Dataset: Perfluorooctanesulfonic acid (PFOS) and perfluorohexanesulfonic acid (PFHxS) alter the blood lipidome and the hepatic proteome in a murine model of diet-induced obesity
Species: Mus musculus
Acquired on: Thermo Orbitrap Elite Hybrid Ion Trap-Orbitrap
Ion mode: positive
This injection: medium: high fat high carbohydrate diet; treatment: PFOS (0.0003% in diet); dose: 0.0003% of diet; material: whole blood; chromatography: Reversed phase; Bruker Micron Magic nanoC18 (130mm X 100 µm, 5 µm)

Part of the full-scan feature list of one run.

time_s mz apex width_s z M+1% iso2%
2018 363.141 1.7e3 100 - - -
2018 369.124 1.6e3 99 - - -
2018 477.034 1.3e3 66 - - -
2018 445.240 1.3e3 12 - - -
2018 477.016 1.2e3 22 - - -
2018 475.266 1.1e3 92 - - -
2018 398.066 1.0e3 24 - - -
2018 451.230 9.5e2 70 - - -
2021 425.287 1.2e4 130 - - -
2021 401.036 6.0e3 35 1 25 -
2021 475.018 5.6e3 91 - - -
2021 503.133 3.0e3 22 - - -
2021 699.929 2.3e3 168 1 41 -
2021 409.115 2.0e3 87 - - -
2021 697.452 2.0e3 136 - - -
2021 677.916 1.9e3 203 - - -
2021 489.113 1.2e3 35 - - -
2021 369.152 1.1e3 32 - - -
2024 741.478 1.8e3 124 - - -
2024 397.183 1.6e3 101 - - -
2024 369.225 1.3e3 143 - - -
2024 395.241 1.2e3 88 - - -
2024 359.204 1.2e3 82 - - -
2024 387.098 1.1e3 80 - - -
2024 417.261 1.0e3 45 - - -
2027 455.225 3.6e3 11 - - -
2027 658.411 2.5e3 192 - - -
2027 393.225 2.3e3 120 - - -
2027 361.031 2.1e3 72 - - -
2027 389.193 1.8e3 74 - - -
2027 351.142 1.6e3 116 - - -
2027 395.168 1.5e3 113 - - -
2027 398.078 1.3e3 62 - - -
2027 360.063 1.2e3 32 - - -
2027 351.251 1.2e3 64 - - -
2029 363.178 4.2e3 104 - - -
2029 365.157 2.6e3 112 - - -
2029 379.209 2.2e3 144 - - -
2029 361.162 2.0e3 75 - - -
2029 363.022 1.6e3 72 - - -
2029 476.019 1.6e3 99 - - -
2029 383.168 1.5e3 85 - - -
2029 433.219 1.0e3 77 - - -
2032 385.235 2.4e3 106 - - -
2032 353.158 1.8e3 130 - - -
2032 358.048 1.6e3 130 - - -
2032 453.209 1.1e3 105 - - -
2033 362.024 3.9e3 99 - - -
2033 373.199 2.3e3 124 - - -
2033 367.209 2.2e3 157 - - -
2033 418.048 2.1e3 69 - - -
2033 423.235 1.5e3 141 - - -
2033 381.152 1.3e3 80 - - -
2033 417.225 1.2e3 75 - - -
2033 391.173 1.1e3 60 - - -
2036 365.193 4.6e3 121 - - -
2036 359.218 3.5e3 159 - - -
2036 369.188 2.6e3 129 - - -
2036 375.178 2.0e3 72 - - -
2036 353.146 1.8e3 27 - - -
2036 393.188 1.8e3 119 - - -
2036 719.967 1.8e3 166 - - -
2036 636.901 1.6e3 155 - - -
2036 407.241 1.5e3 200 - - -
2036 352.982 1.3e3 41 - - -
2036 350.202 1.3e3 60 - - -
2036 515.086 1.1e3 29 - - -
2036 479.261 1.1e3 66 - - -
2036 614.177 1.1e3 16 - - -
2037 501.109 2.2e3 38 - - -
2037 457.129 2.2e3 23 - - -
2037 377.193 2.0e3 86 - - -
2037 655.903 2.0e3 114 - - -
2037 383.156 1.8e3 24 - - -
2037 600.886 1.3e3 150 - - -
2037 359.183 1.2e3 90 - - -
2037 437.214 1.2e3 159 - - -
2037 787.981 1.1e3 19 - - -
2037 445.292 1.1e3 40 - - -
2037 350.166 1.0e3 88 - - -
2039 395.259 4.2e3 160 - - -
2039 365.136 3.6e3 107 - - -
2039 352.267 2.6e3 87 - - -
2039 567.047 1.7e3 64 - - -
2039 675.941 1.5e3 116 - - -
2039 744.457 1.3e3 161 - - -
2039 631.413 1.2e3 104 - - -
2039 815.212 1.0e3 41 - - -
2043 353.173 1.8e4 11 - - -
2043 389.251 1.2e4 11 - - -
2043 381.101 1.2e4 160 - - -
2043 351.214 5.8e3 99 1 21 -
2043 425.215 4.5e3 129 1 21 -
2043 419.240 4.4e3 159 - - -
2043 361.198 3.2e3 122 - - -
2043 391.209 2.5e3 169 - - -
2043 762.196 2.1e3 88 1 63 -
2043 405.225 1.9e3 80 - - -
2043 658.914 1.7e3 170 - - -
2043 352.182 1.4e3 69 - - -
